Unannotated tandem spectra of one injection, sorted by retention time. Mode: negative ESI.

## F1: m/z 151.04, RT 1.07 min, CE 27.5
150.95, 100; 50.12, 21; 100.03, 15; 114.00, 1

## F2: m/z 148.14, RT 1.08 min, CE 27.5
148.02, 100; 120.05, 5; 99.91, 4; 128.99, 3; 119.10, 3; 130.06, 1; 104.07, 1; 121.01, 1; 70.96, 1

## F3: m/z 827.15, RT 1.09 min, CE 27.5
323.09, 100; 665.17, 67; 587.05, 42; 502.91, 37; 749.25, 28; 707.23, 22; 545.33, 17; 604.77, 17; 766.95, 12; 664.52, 7; 443.00, 5; 748.58, 2; 340.99, 2

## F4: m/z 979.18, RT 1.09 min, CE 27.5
827.08, 100; 664.99, 24; 323.16, 11; 749.19, 7; 503.02, 5; 767.25, 5; 766.63, 4; 707.15, 4; 587.00, 4; 829.05, 3; 605.11, 2

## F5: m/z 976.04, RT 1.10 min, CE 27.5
827.11, 100; 664.92, 25; 502.93, 14; 749.31, 12; 323.22, 8; 767.10, 8; 605.11, 3; 707.16, 3

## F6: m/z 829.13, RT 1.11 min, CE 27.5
665.03, 100; 666.16, 72; 503.00, 61; 604.96, 31; 504.02, 29; 340.92, 27; 605.99, 23; 587.26, 20; 545.33, 19; 750.11, 18; 323.15, 16; 767.94, 15; 546.24, 14; 588.15, 12

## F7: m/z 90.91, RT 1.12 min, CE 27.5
91.03, 100; 70.88, 12; 58.94, 8; 88.98, 4

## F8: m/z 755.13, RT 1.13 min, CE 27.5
407.97, 100; 409.01, 8; 272.95, 7; 425.97, 6; 488.10, 3

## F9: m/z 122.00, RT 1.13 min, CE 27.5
121.92, 100; 78.07, 7

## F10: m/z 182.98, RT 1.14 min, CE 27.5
165.07, 100

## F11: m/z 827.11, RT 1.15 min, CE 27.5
665.21, 100; 502.94, 54; 748.94, 33; 766.95, 18; 587.15, 13; 707.31, 12; 340.97, 11; 443.00, 9; 485.13, 7; 383.14, 6; 605.01, 4; 545.18, 3; 586.52, 3; 766.34, 2

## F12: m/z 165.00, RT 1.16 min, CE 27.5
164.91, 100; 136.92, 70; 138.06, 5; 149.00, 3; 121.07, 3; 109.02, 2

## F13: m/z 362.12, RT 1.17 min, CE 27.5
210.93, 100; 212.04, 6

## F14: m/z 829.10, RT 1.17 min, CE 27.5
665.02, 100; 502.95, 46; 666.17, 45; 323.09, 36; 586.97, 25; 749.06, 23; 504.11, 16; 750.00, 15; 766.94, 12; 324.11, 9; 545.21, 9; 768.00, 8; 588.08, 8; 442.95, 8

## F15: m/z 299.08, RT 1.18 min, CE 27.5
166.94, 100; 167.98, 2

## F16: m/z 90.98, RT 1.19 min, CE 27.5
90.89, 100; 70.90, 8; 58.95, 6; 88.96, 5

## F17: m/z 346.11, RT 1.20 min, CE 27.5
210.97, 100; 212.01, 2

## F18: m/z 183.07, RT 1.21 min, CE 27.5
164.92, 100; 138.93, 2

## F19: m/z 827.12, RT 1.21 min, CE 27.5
665.03, 100; 502.97, 57; 749.04, 31; 767.03, 20; 707.33, 15; 340.89, 14; 587.03, 12; 442.94, 8; 545.13, 6; 485.06, 6; 605.06, 5; 383.19, 5; 748.44, 4; 604.39, 3

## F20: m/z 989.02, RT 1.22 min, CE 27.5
827.13, 100; 665.01, 41; 707.29, 27; 322.93, 22; 749.08, 13; 911.17, 11; 502.99, 11; 587.12, 11; 869.32, 10; 767.00, 9; 604.83, 5; 826.43, 5; 766.22, 4; 929.25, 4

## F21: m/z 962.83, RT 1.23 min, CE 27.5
827.03, 100; 665.00, 19; 851.44, 12; 843.57, 10; 361.20, 9; 695.14, 8; 646.09, 7; 518.95, 6; 840.78, 5; 548.69, 5; 873.07, 4; 675.50, 4; 902.71, 4; 341.04, 3

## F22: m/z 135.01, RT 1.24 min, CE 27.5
134.91, 100; 92.00, 4; 90.95, 2

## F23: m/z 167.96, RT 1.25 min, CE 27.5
124.00, 100; 148.04, 76; 167.96, 2

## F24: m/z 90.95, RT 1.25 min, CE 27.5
90.96, 100; 70.94, 9; 58.93, 6; 89.03, 5

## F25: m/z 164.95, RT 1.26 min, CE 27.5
136.95, 100; 164.95, 99; 148.96, 10; 120.90, 9; 137.88, 3; 149.92, 2

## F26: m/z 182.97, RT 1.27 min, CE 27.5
165.01, 100; 139.12, 3

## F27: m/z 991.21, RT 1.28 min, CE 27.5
828.04, 100; 485.24, 58; 665.98, 49; 912.04, 45; 486.26, 45; 827.22, 42; 665.00, 28; 750.09, 21; 606.04, 15; 929.99, 13; 870.30, 12; 749.30, 12; 605.06, 9; 708.29, 9

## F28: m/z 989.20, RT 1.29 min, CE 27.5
827.10, 100; 485.18, 86; 665.02, 64; 910.99, 28; 749.02, 24; 604.98, 23; 707.28, 10; 766.90, 10; 869.15, 9; 383.12, 9; 929.15, 7; 503.02, 4; 971.23, 2

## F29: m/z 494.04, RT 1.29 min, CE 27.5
160.98, 100; 464.07, 98; 434.21, 94; 455.07, 84; 485.22, 34; 368.11, 20; 413.13, 19; 476.43, 19; 277.33, 16; 341.06, 13; 221.31, 11; 294.24, 11; 143.03, 11; 474.97, 8

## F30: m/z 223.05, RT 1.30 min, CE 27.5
206.13, 100; 205.12, 38

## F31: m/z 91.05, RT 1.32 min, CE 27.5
90.96, 100; 70.97, 9; 58.99, 7; 88.97, 4

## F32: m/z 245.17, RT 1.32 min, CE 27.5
203.01, 100; 185.13, 15; 204.09, 11; 228.21, 10; 227.27, 5; 110.00, 3; 109.01, 3; 226.17, 3

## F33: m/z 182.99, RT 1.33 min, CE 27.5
164.94, 100; 138.95, 6; 164.02, 3

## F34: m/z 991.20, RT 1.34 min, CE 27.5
666.11, 100; 828.09, 93; 912.01, 60; 665.02, 55; 827.16, 36; 750.06, 32; 502.99, 20; 605.97, 18; 767.96, 18; 930.02, 17; 504.15, 17; 604.95, 17; 749.08, 13; 972.03, 11

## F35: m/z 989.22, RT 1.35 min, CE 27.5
665.01, 100; 827.08, 92; 911.18, 34; 749.04, 28; 604.95, 28; 503.13, 24; 707.24, 18; 545.22, 17; 766.85, 14; 971.10, 13; 928.97, 9; 574.88, 7; 869.20, 5; 826.46, 5

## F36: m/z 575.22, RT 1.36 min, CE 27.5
545.09, 100; 536.25, 72; 515.37, 52; 557.26, 25; 341.64, 23; 376.10, 20; 556.02, 20; 476.19, 19; 494.09, 15; 531.26, 15; 558.14, 14; 529.64, 13; 368.96, 11; 408.90, 11

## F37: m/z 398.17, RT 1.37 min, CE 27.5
218.00, 100; 219.12, 11; 175.03, 4

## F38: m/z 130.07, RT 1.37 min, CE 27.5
130.17, 100; 129.55, 4

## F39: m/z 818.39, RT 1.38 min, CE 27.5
737.16, 100; 779.21, 84; 758.22, 72; 788.15, 43; 656.11, 26; 677.23, 21; 707.23, 18; 698.21, 16; 617.28, 8; 626.30, 3; 738.71, 3; 485.14, 3

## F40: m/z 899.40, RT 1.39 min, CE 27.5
818.24, 100; 860.16, 93; 839.29, 69; 869.23, 47; 737.17, 36; 758.26, 27; 779.16, 26; 788.09, 17; 818.99, 10; 698.37, 9; 707.25, 6; 860.78, 6; 647.20, 5; 839.96, 4

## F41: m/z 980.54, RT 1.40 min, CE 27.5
899.34, 100; 920.45, 60; 941.22, 48; 818.29, 42; 839.47, 36; 860.31, 30; 950.25, 20; 779.42, 13; 869.14, 12; 728.27, 11; 941.84, 10; 788.27, 9; 809.28, 6; 869.85, 5

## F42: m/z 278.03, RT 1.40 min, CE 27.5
188.00, 100; 230.14, 49; 116.01, 13; 217.99, 13; 160.99, 12; 259.94, 11; 101.04, 7; 158.08, 7; 200.05, 3

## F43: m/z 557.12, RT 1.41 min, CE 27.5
278.03, 100; 188.08, 12; 230.08, 5

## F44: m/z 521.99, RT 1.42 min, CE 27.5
278.08, 100; 188.05, 11; 230.14, 4

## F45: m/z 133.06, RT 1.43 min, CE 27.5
133.18, 100

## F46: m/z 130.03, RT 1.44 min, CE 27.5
130.17, 100

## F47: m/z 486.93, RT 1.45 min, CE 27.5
243.08, 100; 200.06, 5

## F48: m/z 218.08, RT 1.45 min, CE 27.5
87.90, 100; 146.08, 7

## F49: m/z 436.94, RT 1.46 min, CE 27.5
218.14, 100

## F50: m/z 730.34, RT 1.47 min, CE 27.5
461.29, 100; 386.11, 56; 618.17, 54; 711.02, 43; 617.20, 39; 419.04, 31; 687.49, 28; 418.00, 28; 670.81, 26; 508.69, 24; 374.22, 24; 611.18, 23; 346.17, 20; 609.47, 20

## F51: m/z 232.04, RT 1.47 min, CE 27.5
152.00, 100; 151.07, 14; 153.05, 10; 80.95, 6; 79.85, 5

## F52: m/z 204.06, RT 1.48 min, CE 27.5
160.16, 100; 161.00, 3

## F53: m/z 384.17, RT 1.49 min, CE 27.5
134.93, 100; 248.01, 68; 254.04, 23; 188.05, 22; 176.07, 17; 129.01, 7; 249.00, 6; 136.04, 4; 283.01, 4; 189.00, 2; 255.08, 2

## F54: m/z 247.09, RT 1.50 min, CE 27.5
117.92, 100; 128.06, 48

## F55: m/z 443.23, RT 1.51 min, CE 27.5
401.14, 100; 326.12, 83; 399.21, 63; 381.25, 45; 357.16, 25; 425.10, 25; 402.18, 22; 400.18, 16; 327.20, 15; 355.21, 11; 382.22, 10; 339.23, 9; 340.17, 8; 383.14, 8

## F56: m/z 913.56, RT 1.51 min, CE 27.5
868.42, 100; 815.36, 88; 894.06, 33; 869.37, 33; 467.40, 32; 466.22, 26; 597.54, 21; 472.35, 20; 850.21, 19; 641.48, 17; 824.51, 17; 816.29, 16; 638.98, 16; 670.23, 14

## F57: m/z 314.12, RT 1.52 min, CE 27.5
152.11, 100

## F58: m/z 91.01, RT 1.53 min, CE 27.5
90.91, 100; 70.93, 10; 59.00, 6; 88.94, 5

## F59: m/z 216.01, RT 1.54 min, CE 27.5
136.06, 100; 79.86, 16; 215.95, 14; 80.95, 13; 137.07, 8; 197.12, 4; 95.85, 2

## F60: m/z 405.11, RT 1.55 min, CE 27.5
362.04, 100; 290.02, 41; 271.91, 22; 152.07, 19; 344.10, 9; 221.00, 8; 181.97, 8; 211.99, 8; 293.12, 7; 179.10, 5; 140.07, 5; 387.25, 5; 333.24, 4; 225.03, 4

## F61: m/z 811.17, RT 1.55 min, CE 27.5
405.09, 100

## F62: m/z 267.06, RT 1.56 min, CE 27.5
135.02, 100

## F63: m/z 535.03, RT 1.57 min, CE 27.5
267.07, 100

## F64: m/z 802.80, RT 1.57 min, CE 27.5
534.94, 100; 267.16, 58

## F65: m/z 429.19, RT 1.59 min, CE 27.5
134.99, 100; 136.00, 3

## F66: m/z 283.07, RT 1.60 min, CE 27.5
150.91, 100; 150.02, 6; 151.93, 6; 203.98, 3

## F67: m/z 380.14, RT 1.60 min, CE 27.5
308.10, 100; 362.16, 21; 309.19, 11; 263.17, 5; 363.06, 3; 290.14, 3; 146.06, 3; 200.15, 2

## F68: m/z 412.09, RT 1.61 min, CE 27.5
283.00, 100; 135.00, 32; 128.00, 7

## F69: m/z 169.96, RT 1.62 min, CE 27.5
128.09, 100; 125.87, 72; 67.06, 15; 142.03, 13; 57.98, 4; 108.03, 3; 170.01, 2

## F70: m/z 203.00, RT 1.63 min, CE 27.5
172.92, 100; 122.98, 47; 203.01, 7; 173.93, 6; 96.96, 4; 120.98, 4; 124.04, 3

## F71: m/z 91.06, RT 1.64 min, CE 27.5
90.92, 100; 70.98, 9; 58.88, 6; 88.95, 3

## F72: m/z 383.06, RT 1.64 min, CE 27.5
221.04, 100; 222.15, 4

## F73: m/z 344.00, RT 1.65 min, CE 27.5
300.04, 100; 189.97, 35; 302.05, 17; 282.09, 16; 285.00, 10; 233.93, 8; 326.21, 7; 258.00, 5; 150.88, 5; 245.09, 3; 299.09, 3; 286.04, 2

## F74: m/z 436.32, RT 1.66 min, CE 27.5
316.15, 100; 392.11, 52; 418.13, 22; 272.11, 17; 317.20, 17; 346.13, 12; 335.25, 12; 393.26, 11; 417.49, 9; 419.20, 6; 215.14, 5; 355.12, 5; 357.27, 4; 302.28, 3

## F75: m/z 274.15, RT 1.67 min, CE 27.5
230.10, 100; 173.00, 12

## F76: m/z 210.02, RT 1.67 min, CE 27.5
192.04, 100

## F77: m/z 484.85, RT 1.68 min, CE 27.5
274.11, 100; 229.95, 4; 466.31, 4; 467.18, 3

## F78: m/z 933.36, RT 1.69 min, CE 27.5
915.40, 100; 916.33, 38; 743.32, 6; 897.42, 5; 841.38, 2; 898.49, 2; 761.28, 2; 744.31, 2

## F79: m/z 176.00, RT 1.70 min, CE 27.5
176.02, 100; 148.04, 6; 148.95, 1; 114.98, 1; 128.92, 1; 132.13, 1; 147.10, 1

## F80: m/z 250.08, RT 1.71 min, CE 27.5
180.02, 100; 78.98, 84; 177.04, 23; 232.00, 16; 169.93, 11; 126.05, 9; 206.02, 7; 178.13, 6; 231.16, 6; 180.91, 6; 205.08, 5; 169.02, 4; 136.82, 3; 250.26, 3

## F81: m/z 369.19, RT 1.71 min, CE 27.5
352.05, 100; 199.03, 60; 202.07, 59; 242.96, 57; 261.07, 46; 271.06, 21; 248.99, 20; 181.02, 19; 279.04, 18; 169.09, 12; 296.05, 10; 211.04, 9; 309.16, 7; 289.02, 4

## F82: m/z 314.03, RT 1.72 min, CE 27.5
269.99, 100

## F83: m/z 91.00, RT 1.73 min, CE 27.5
90.91, 100; 70.98, 8; 59.01, 5; 88.91, 4

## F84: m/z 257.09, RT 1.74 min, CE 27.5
124.92, 100; 240.10, 50; 238.12, 21; 166.97, 19; 196.02, 19; 214.10, 19; 123.97, 11; 194.20, 9; 139.05, 7; 99.93, 6; 239.36, 5; 213.17, 4; 137.07, 4; 201.19, 3

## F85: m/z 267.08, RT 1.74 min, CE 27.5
150.90, 100; 151.92, 8; 177.01, 5; 221.93, 2; 222.94, 2

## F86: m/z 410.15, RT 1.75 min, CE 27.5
290.07, 100; 393.13, 82; 392.16, 21; 272.98, 7; 229.08, 4; 349.14, 4

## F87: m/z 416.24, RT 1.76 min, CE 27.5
124.96, 100; 373.15, 31; 230.01, 30; 374.19, 30; 290.13, 23; 399.21, 10; 176.06, 10; 223.08, 7; 372.08, 6; 375.20, 5; 125.96, 5; 205.88, 4; 158.04, 4; 272.89, 4

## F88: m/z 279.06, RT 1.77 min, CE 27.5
159.89, 100; 260.98, 8; 143.92, 5; 235.19, 4

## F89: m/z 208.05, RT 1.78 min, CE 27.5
108.91, 100; 208.05, 22; 165.99, 18; 109.96, 6

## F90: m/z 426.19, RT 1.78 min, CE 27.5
134.99, 100; 290.00, 51; 230.04, 19; 157.92, 15; 384.12, 12; 176.00, 6; 218.06, 5; 136.06, 5; 291.15, 4; 282.99, 4; 347.19, 3; 164.98, 3; 385.09, 3; 208.12, 3

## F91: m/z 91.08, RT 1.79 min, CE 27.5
90.88, 100; 70.97, 8; 58.93, 7; 88.96, 4

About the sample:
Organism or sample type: Rattus norvegicus
Instrument: Thermo Q Exactive Orbitrap
Method: negative mode, reversed phase C18-PFP
Material: brain tissue
Run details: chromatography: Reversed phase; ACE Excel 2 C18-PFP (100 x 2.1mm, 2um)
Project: Cocaine administration and withdrawal
